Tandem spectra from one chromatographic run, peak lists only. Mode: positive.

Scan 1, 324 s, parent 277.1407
# m/z (Th)  rel_int
99.986  16
112.934  11
121.065  9
125.056  15
137.101  16
148.171  16
170.960  14
179.107  9
192.085  18
202.099  13
205.041  10
211.207  25
211.828  8
218.158  13
234.120  20
239.252  13
247.142  14
249.196  12
257.265  13
275.170  24
275.242  12
277.142  100

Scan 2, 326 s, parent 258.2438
# m/z (Th)  rel_int
103.079  33
113.127  31
146.095  44
185.137  37
201.124  29
226.251  29
240.038  14
241.211  30
244.904  28
256.164  26
258.244  100

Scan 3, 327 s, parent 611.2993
# m/z (Th)  rel_int
111.083  10
121.104  10
125.098  17
172.199  9
174.992  9
213.107  8
217.062  10
255.102  9
259.169  11
369.181  8
395.225  12
400.131  8
403.154  9
430.725  9
439.231  9
462.267  8
477.318  8
537.291  8
569.373  12
579.505  9
609.322  12
611.304  100

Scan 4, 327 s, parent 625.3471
# m/z (Th)  rel_int
154.078  93
201.124  66
208.073  72
209.059  64
210.125  69
211.136  100
213.110  67
215.096  79
237.077  67
245.059  66
276.078  66
283.161  74
287.056  80
293.141  69
338.122  82
350.878  87
353.070  79
435.269  66
523.167  67
623.290  98
623.373  98
623.414  67

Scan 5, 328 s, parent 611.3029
# m/z (Th)  rel_int
126.100  9
166.095  9
266.194  9
273.110  9
303.193  9
305.182  10
345.696  9
347.207  10
351.209  12
366.151  10
367.256  10
373.227  9
389.205  9
430.196  12
455.126  10
470.744  9
471.292  10
506.260  11
602.970  10
608.344  10
609.288  10
611.303  100

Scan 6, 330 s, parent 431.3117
# m/z (Th)  rel_int
90.101  85
128.986  54
165.068  55
222.123  62
223.130  49
230.205  58
254.248  55
261.143  59
275.150  55
279.136  76
295.233  54
298.271  62
341.145  49
357.222  46
363.247  62
365.142  58
366.128  56
371.226  55
388.205  49
399.207  63
429.238  100
429.293  62

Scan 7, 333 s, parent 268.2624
# m/z (Th)  rel_int
102.965  9
149.093  17
185.194  11
229.210  11
238.252  25
239.249  11
250.258  14
251.193  13
263.144  2
266.175  10
268.264  100

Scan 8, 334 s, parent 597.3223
# m/z (Th)  rel_int
119.015  17
147.117  19
157.099  22
221.033  27
258.067  19
283.164  27
342.112  24
351.221  20
361.678  23
365.127  18
400.843  30
405.022  27
411.679  18
427.242  21
463.217  21
555.186  18
560.408  20
563.376  17
579.293  17
595.295  25
595.339  28
597.324  100

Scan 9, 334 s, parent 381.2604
# m/z (Th)  rel_int
110.070  19
191.986  14
203.249  23
218.037  16
233.843  14
256.752  14
267.758  14
271.202  15
295.110  22
299.262  17
303.207  14
311.202  16
320.188  21
337.160  17
338.310  20
341.126  18
343.195  19
345.237  15
345.308  15
372.182  21
379.242  17
381.260  100

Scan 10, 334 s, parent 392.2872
# m/z (Th)  rel_int
83.891  59
93.042  71
110.072  64
124.987  54
149.023  59
167.030  84
213.171  75
271.120  77
272.062  48
277.220  54
303.196  57
309.103  59
311.146  84
333.218  100
337.281  96
349.957  43
355.263  57
359.199  57
368.738  48
385.730  79
390.243  59
390.310  41

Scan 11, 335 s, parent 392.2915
# m/z (Th)  rel_int
105.036  22
110.070  53
149.022  37
150.026  18
156.082  17
157.084  19
230.000  22
233.131  18
234.074  18
279.149  21
297.158  18
303.113  18
309.190  17
334.148  19
334.174  18
366.197  21
375.727  19
377.171  21
385.176  24
389.229  18
390.235  17
392.291  100

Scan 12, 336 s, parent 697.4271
# m/z (Th)  rel_int
168.092  55
245.115  40
273.107  39
289.099  38
303.127  43
326.271  38
335.120  53
423.289  43
441.239  45
453.163  47
491.299  43
495.331  65
509.304  59
510.331  47
523.667  50
595.172  48
626.305  52
667.815  49
681.385  41
686.935  48
693.340  38
697.434  100

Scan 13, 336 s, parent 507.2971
# m/z (Th)  rel_int
114.869  45
126.100  37
131.086  47
145.984  45
173.135  45
209.162  37
235.150  35
249.151  44
249.189  39
297.186  41
317.171  37
318.392  54
333.174  37
437.190  42
450.198  51
457.316  46
461.168  41
483.123  46
487.337  37
493.224  41
505.294  100
505.339  65

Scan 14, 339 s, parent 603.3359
# m/z (Th)  rel_int
147.119  11
207.864  11
227.128  56
241.140  12
245.116  13
277.144  11
318.307  11
379.216  14
397.227  69
401.258  12
415.233  100
416.236  21
550.314  11
560.499  11
567.321  30
568.314  25
585.333  48
586.348  11
586.382  11
594.813  12
599.404  11
600.345  12

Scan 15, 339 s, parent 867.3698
# m/z (Th)  rel_int
110.055  15
180.100  15
263.160  18
360.862  14
437.184  24
438.195  21
446.953  15
453.168  100
453.867  17
454.167  39
454.340  20
455.178  15
456.198  15
466.247  17
553.050  17
581.289  15
595.080  17
707.378  15
827.056  19
833.445  16
860.845  17
867.361  16

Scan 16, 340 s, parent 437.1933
# m/z (Th)  rel_int
99.051  5
157.037  4
239.154  4
271.202  4
305.172  4
309.386  3
321.693  4
325.194  4
329.168  4
333.243  3
335.223  4
391.199  3
402.272  4
412.742  4
418.158  3
419.266  4
421.294  3
425.758  4
429.236  5
435.132  4
435.275  5
437.195  100

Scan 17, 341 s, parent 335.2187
# m/z (Th)  rel_int
91.989  7
113.093  8
121.100  8
129.095  13
200.095  9
202.105  7
202.127  8
211.119  10
239.126  7
244.094  10
256.322  7
265.004  7
266.288  9
269.187  10
277.177  9
289.160  5
308.257  8
315.303  11
331.936  8
332.895  11
333.203  11
335.221  100

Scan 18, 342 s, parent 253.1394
# m/z (Th)  rel_int
82.094  23
93.067  25
97.066  29
109.101  25
122.101  34
157.022  15
157.126  20
175.034  9
186.206  29
219.176  29
220.986  12
237.182  17
251.125  27
251.163  51
251.192  25
253.142  100

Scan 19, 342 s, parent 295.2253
# m/z (Th)  rel_int
92.067  22
107.086  21
119.078  21
123.044  21
136.008  22
161.129  21
180.107  17
195.151  18
214.032  23
226.961  19
228.797  17
239.175  26
241.196  17
251.125  20
257.246  16
275.133  20
277.221  52
277.254  28
278.216  16
279.230  39
293.219  18
295.228  100

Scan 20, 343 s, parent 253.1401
# m/z (Th)  rel_int
125.092  17
167.872  5
205.169  20
212.077  27
221.175  12
233.156  19
237.221  26
251.094  10
251.129  15
251.158  20
253.139  100

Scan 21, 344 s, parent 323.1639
# m/z (Th)  rel_int
119.084  23
142.079  19
151.076  26
154.092  28
200.765  27
219.813  22
227.096  18
244.113  20
253.138  24
256.997  33
279.198  27
281.028  19
283.114  17
285.276  22
285.318  21
313.133  24
313.883  22
321.108  100
321.190  17
321.218  20
321.243  21
323.168  39

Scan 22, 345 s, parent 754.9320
# m/z (Th)  rel_int
137.061  33
227.153  37
246.138  56
254.102  35
307.066  31
319.199  39
329.226  36
344.302  35
344.341  38
405.249  33
413.215  31
415.220  53
437.190  42
511.370  30
744.657  39
751.438  30
751.478  30
751.930  32
752.318  33
752.393  84
752.673  31
754.932  100

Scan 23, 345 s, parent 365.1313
# m/z (Th)  rel_int
140.124  8
161.159  7
193.126  6
202.147  6
218.131  7
234.096  5
243.103  8
244.103  7
247.210  6
249.186  6
250.139  6
263.819  5
294.177  7
295.189  6
300.161  7
344.315  10
347.178  6
362.341  6
363.161  7
363.210  6
363.330  7
365.133  100

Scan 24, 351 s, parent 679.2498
# m/z (Th)  rel_int
149.063  17
187.021  19
209.791  17
230.205  19
263.235  15
271.107  16
271.143  15
295.090  15
337.104  33
338.108  38
339.108  16
362.326  35
363.332  15
365.135  100
365.200  15
402.256  15
457.236  15
621.205  17
636.203  32
637.201  20
659.371  18
676.377  16

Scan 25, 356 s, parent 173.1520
# m/z (Th)  rel_int
103.077  77
104.077  23
117.088  31
130.008  34
155.104  37
171.059  37
173.152  100

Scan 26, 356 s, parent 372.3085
# m/z (Th)  rel_int
109.097  22
126.100  19
209.047  24
210.795  19
212.213  30
218.037  18
241.916  35
251.172  29
254.276  25
262.134  27
287.740  27
303.127  25
305.168  22
311.132  22
327.167  23
331.128  27
335.219  23
351.952  25
356.184  20
356.308  24
370.245  22
372.312  100

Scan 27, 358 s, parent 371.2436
# m/z (Th)  rel_int
111.081  24
121.907  28
122.019  37
127.113  23
165.916  30
171.100  59
235.059  29
252.145  28
273.186  34
273.212  30
280.214  21
290.177  30
290.200  26
297.210  25
311.115  21
327.221  26
350.695  35
354.107  23
368.131  37
369.254  23
369.350  33
371.240  100

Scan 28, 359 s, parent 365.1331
# m/z (Th)  rel_int
111.085  11
136.924  10
138.079  11
151.108  8
163.151  11
167.079  11
183.826  6
224.136  10
226.955  11
239.117  11
252.983  9
253.173  9
283.187  8
305.679  7
306.128  6
312.207  10
313.848  8
321.236  7
330.904  6
361.940  9
363.205  15
365.134  100

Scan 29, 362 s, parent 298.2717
# m/z (Th)  rel_int
97.104  37
99.037  30
111.116  45
127.144  32
130.826  30
135.116  26
153.091  30
173.127  27
217.121  33
239.132  27
239.233  29
250.999  41
257.251  57
259.258  30
261.188  30
273.261  27
279.228  33
281.205  39
281.251  73
282.295  40
296.292  89
298.272  100

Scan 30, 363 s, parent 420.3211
# m/z (Th)  rel_int
110.070  15
119.011  23
123.088  21
156.075  27
193.199  20
239.129  16
257.148  14
277.174  21
280.898  19
281.712  17
338.287  19
339.207  23
355.197  19
358.314  17
361.713  21
377.411  23
379.203  15
393.206  18
398.190  17
403.242  21
405.183  13
420.322  100

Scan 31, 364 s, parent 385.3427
# m/z (Th)  rel_int
130.083  10
225.183  8
229.119  9
233.080  9
240.303  8
250.952  8
269.164  8
273.107  10
306.177  11
310.122  8
322.305  20
327.265  9
339.203  8
342.134  8
364.177  9
365.353  12
377.697  9
383.225  8
383.276  10
383.327  12
383.368  17
385.342  100

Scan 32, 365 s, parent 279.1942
# m/z (Th)  rel_int
76.051  4
119.100  23
161.128  33
171.137  14
180.928  8
187.152  26
189.156  24
221.214  20
232.151  12
236.067  22
261.172  27
263.180  34
263.234  18
264.198  19
267.124  10
277.121  23
277.175  19
279.193  100

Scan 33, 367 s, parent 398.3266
# m/z (Th)  rel_int
102.091  5
154.100  6
204.076  6
219.185  5
249.142  5
253.135  6
261.104  5
276.151  6
281.241  10
282.274  7
289.214  5
293.904  6
338.115  6
350.367  5
357.080  6
357.149  5
376.244  6
378.266  5
378.715  5
380.673  5
391.175  6
398.326  100

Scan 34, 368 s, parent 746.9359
# m/z (Th)  rel_int
134.070  18
227.204  18
250.120  18
265.150  18
295.202  19
338.697  20
368.428  22
425.290  17
454.257  26
483.242  26
491.149  20
515.316  23
591.327  18
627.302  17
692.601  27
705.626  20
721.630  26
742.898  18
743.430  29
744.441  31
744.958  21
746.928  100

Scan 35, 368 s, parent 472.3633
# m/z (Th)  rel_int
132.029  44
135.074  35
154.110  42
213.110  33
236.148  100
243.103  37
261.111  40
277.187  33
297.220  43
313.214  39
325.158  34
338.302  35
347.185  52
365.184  37
380.701  34
414.255  42
432.135  34
437.256  34
443.689  35
454.355  34
456.300  36
472.361  62

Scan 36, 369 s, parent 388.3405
# m/z (Th)  rel_int
95.084  30
143.106  23
150.065  21
187.136  20
199.021  22
203.181  25
211.061  23
217.189  23
258.215  20
269.247  49
270.250  26
271.216  22
273.150  23
277.118  25
277.211  21
290.791  21
327.254  24
331.212  21
362.709  27
365.683  23
386.323  69
388.341  100

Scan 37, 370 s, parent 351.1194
# m/z (Th)  rel_int
145.103  6
150.050  12
154.078  8
195.106  7
199.858  7
239.169  6
241.211  7
251.125  6
269.994  6
274.157  7
278.176  6
291.147  6
296.360  9
301.725  7
305.012  6
329.331  6
331.309  8
348.347  7
348.868  8
349.177  8
349.202  10
351.121  100

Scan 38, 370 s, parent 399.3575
# m/z (Th)  rel_int
118.018  29
136.050  24
171.031  27
175.102  27
186.945  37
239.237  41
245.081  25
296.296  100
297.291  59
298.295  24
311.821  26
313.179  23
329.165  24
336.237  40
339.262  23
342.245  31
364.155  23
365.238  23
381.311  27
385.176  23
397.278  27
399.352  63

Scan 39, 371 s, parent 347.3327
# m/z (Th)  rel_int
135.113  23
164.078  25
166.190  32
169.102  21
230.133  23
239.227  20
247.824  31
281.278  25
282.792  21
283.264  24
300.306  22
303.668  27
308.921  26
310.306  47
311.329  35
313.218  25
328.320  60
329.320  43
338.159  21
345.197  21
345.360  29
347.333  100

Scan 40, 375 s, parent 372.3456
# m/z (Th)  rel_int
121.095  59
129.090  36
144.086  39
193.077  28
221.116  34
239.098  30
240.284  37
253.224  39
255.223  29
270.279  30
293.212  35
306.306  35
307.091  42
316.233  34
316.293  33
327.678  33
331.215  33
336.321  100
337.332  55
354.339  28
355.347  39
367.737  39

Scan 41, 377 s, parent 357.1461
# m/z (Th)  rel_int
123.114  7
142.937  8
144.844  11
144.933  10
148.067  10
149.128  10
163.090  11
203.036  12
220.935  8
266.217  10
296.294  23
299.224  11
311.255  8
319.800  6
332.179  8
340.303  7
340.689  7
355.150  100
355.207  13
355.233  8
355.287  10
357.144  67

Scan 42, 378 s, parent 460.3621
# m/z (Th)  rel_int
95.092  19
121.097  16
236.156  17
237.148  17
243.165  18
280.251  19
281.258  22
287.180  13
296.051  19
313.242  18
327.318  22
351.217  20
360.249  17
367.157  19
371.211  15
418.133  16
427.303  23
441.306  14
442.325  16
458.296  15
458.368  19
460.361  100

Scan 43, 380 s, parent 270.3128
# m/z (Th)  rel_int
107.081  28
135.056  21
139.113  16
139.148  25
153.845  10
158.963  21
159.036  20
165.132  23
187.773  14
195.023  21
224.211  20
232.151  28
232.919  23
253.110  15
253.212  19
268.166  33
270.315  100

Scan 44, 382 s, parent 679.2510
# m/z (Th)  rel_int
121.104  13
125.059  11
151.117  12
184.082  13
192.140  10
205.198  10
206.843  12
284.146  11
319.192  10
334.655  10
337.104  100
343.244  11
354.335  10
365.134  34
365.264  11
366.146  34
465.229  11
489.321  10
671.385  15
673.413  13
676.335  11
677.379  12

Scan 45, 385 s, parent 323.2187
# m/z (Th)  rel_int
135.118  32
153.081  31
175.875  16
177.855  14
180.064  27
209.013  21
239.144  20
263.128  20
284.958  15
285.271  69
299.065  22
305.255  15
320.209  16
321.182  27
321.239  58
323.218  100

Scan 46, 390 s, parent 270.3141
# m/z (Th)  rel_int
75.039  11
75.933  9
121.102  10
141.129  10
151.107  7
167.184  6
177.154  8
179.115  8
207.215  5
208.193  6
210.128  9
219.226  11
223.204  11
235.199  7
243.097  8
243.193  8
244.256  6
251.223  9
253.202  9
266.194  7
268.302  5
270.315  100

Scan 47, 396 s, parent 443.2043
# m/z (Th)  rel_int
133.087  10
163.069  8
177.117  16
183.125  8
195.123  16
201.180  8
235.263  9
235.951  9
240.985  9
257.233  8
258.249  8
280.114  10
285.096  8
301.289  8
359.426  9
360.041  10
363.310  100
364.312  34
365.308  8
405.306  10
436.294  9
443.207  58

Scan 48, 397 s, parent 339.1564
# m/z (Th)  rel_int
95.090  2
116.109  4
124.052  2
141.134  2
142.940  14
145.168  2
163.078  6
200.035  3
250.765  2
251.138  2
259.793  3
268.237  3
279.884  2
301.690  2
302.109  3
305.317  2
323.204  3
324.326  12
337.105  24
337.229  6
337.345  2
339.159  100

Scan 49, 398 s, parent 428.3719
# m/z (Th)  rel_int
101.058  5
108.080  5
110.103  4
137.129  5
144.093  4
149.144  4
201.152  4
232.754  3
243.212  3
266.935  3
295.260  4
304.171  4
309.275  29
310.285  7
315.200  4
349.113  4
365.283  4
385.144  5
408.269  4
408.338  3
426.356  21
428.374  100

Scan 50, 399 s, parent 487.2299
# m/z (Th)  rel_int
133.094  16
138.913  16
142.935  14
161.136  16
191.167  19
195.095  16
203.147  17
239.145  22
247.843  15
277.151  17
310.315  19
365.148  15
407.224  17
408.326  16
419.167  15
424.180  18
436.186  14
445.203  14
453.269  15
466.784  15
485.302  18
487.230  100

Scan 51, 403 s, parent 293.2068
# m/z (Th)  rel_int
110.072  30
131.083  30
157.106  37
194.165  26
197.158  30
204.093  25
207.184  24
211.941  28
235.129  15
235.165  7
273.182  30
277.150  25
277.225  32
291.187  34
291.228  25
293.208  100

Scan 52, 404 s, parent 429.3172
# m/z (Th)  rel_int
95.084  22
166.095  18
196.895  23
251.191  18
271.241  21
279.232  22
295.161  29
298.006  27
301.224  20
309.276  46
311.325  22
324.268  24
324.327  100
325.328  36
366.288  20
391.360  21
392.175  24
394.299  26
409.255  20
411.351  21
427.394  41
429.318  87

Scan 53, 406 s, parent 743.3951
# m/z (Th)  rel_int
174.952  9
177.178  11
200.951  12
226.952  12
261.114  9
308.969  9
319.222  10
320.174  10
343.239  10
347.263  10
372.216  10
375.179  11
380.168  9
407.349  16
446.291  10
483.369  100
484.371  19
485.373  10
505.222  12
703.312  9
740.442  10
741.564  9

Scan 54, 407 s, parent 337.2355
# m/z (Th)  rel_int
104.954  41
142.939  18
175.848  38
191.139  34
198.115  21
207.127  36
217.100  30
223.130  48
240.096  33
240.186  24
245.047  32
262.305  22
291.157  15
291.187  73
292.211  30
299.158  32
304.105  28
319.273  19
319.786  23
320.216  32
335.226  33
337.233  100

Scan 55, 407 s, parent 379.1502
# m/z (Th)  rel_int
123.079  17
139.117  20
149.135  16
176.900  18
267.159  16
279.225  18
289.143  13
294.922  22
312.204  12
325.276  18
339.166  15
346.255  14
347.965  12
348.280  15
356.214  13
357.199  19
360.736  14
373.142  14
377.194  17
377.238  21
377.266  16
379.153  100

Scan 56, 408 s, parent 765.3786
# m/z (Th)  rel_int
153.091  44
216.913  34
306.163  33
337.241  34
339.129  40
353.219  33
393.158  33
393.387  38
409.239  37
415.293  42
449.911  35
467.203  37
484.375  43
513.145  46
514.521  45
526.230  37
591.869  33
639.353  42
651.930  36
744.467  37
746.108  33
765.386  100

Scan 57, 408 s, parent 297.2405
# m/z (Th)  rel_int
93.067  37
105.072  38
109.101  40
121.107  43
141.094  51
147.122  39
149.096  48
153.130  44
169.167  40
170.164  42
183.140  65
203.184  46
236.162  48
243.224  37
251.236  100
257.316  38
260.818  39
277.257  36
279.232  98
295.178  37
295.206  36
297.243  100

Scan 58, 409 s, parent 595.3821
# m/z (Th)  rel_int
111.045  11
127.038  13
155.063  22
156.088  15
221.087  11
243.128  16
251.292  12
252.256  11
276.158  14
282.060  11
320.227  12
372.224  12
379.168  11
420.240  14
471.280  11
495.389  11
509.277  29
517.373  55
518.372  30
563.282  12
593.317  12
595.377  100

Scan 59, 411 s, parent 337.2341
# m/z (Th)  rel_int
137.045  9
211.249  5
232.287  10
253.145  4
265.140  6
271.294  8
275.992  7
279.898  7
281.315  6
291.191  6
293.175  8
299.172  7
318.232  12
319.184  7
319.238  11
321.247  6
334.159  6
335.142  5
335.199  6
335.212  15
335.254  7
337.233  100

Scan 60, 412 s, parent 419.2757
# m/z (Th)  rel_int
143.122  7
163.074  7
182.097  6
209.185  7
253.880  6
282.137  8
290.204  7
301.152  6
307.212  6
321.232  6
323.265  7
333.161  6
357.229  6
365.135  9
370.169  7
375.241  8
379.215  9
415.837  9
416.375  9
417.301  7
417.382  13
419.276  100

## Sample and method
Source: Homo sapiens
Instrument: maXis
Study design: Skin swabs from many body sites of two healthy volunteers were analysed by LC-MS/MS to map the molecular composition of the skin surface in 3D. Beauty products used by the subjects and blanks are also included.
Material: skin swab
Method: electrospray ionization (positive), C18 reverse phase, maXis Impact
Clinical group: healthy
Extract: ethanol-water (1:1)
Dataset: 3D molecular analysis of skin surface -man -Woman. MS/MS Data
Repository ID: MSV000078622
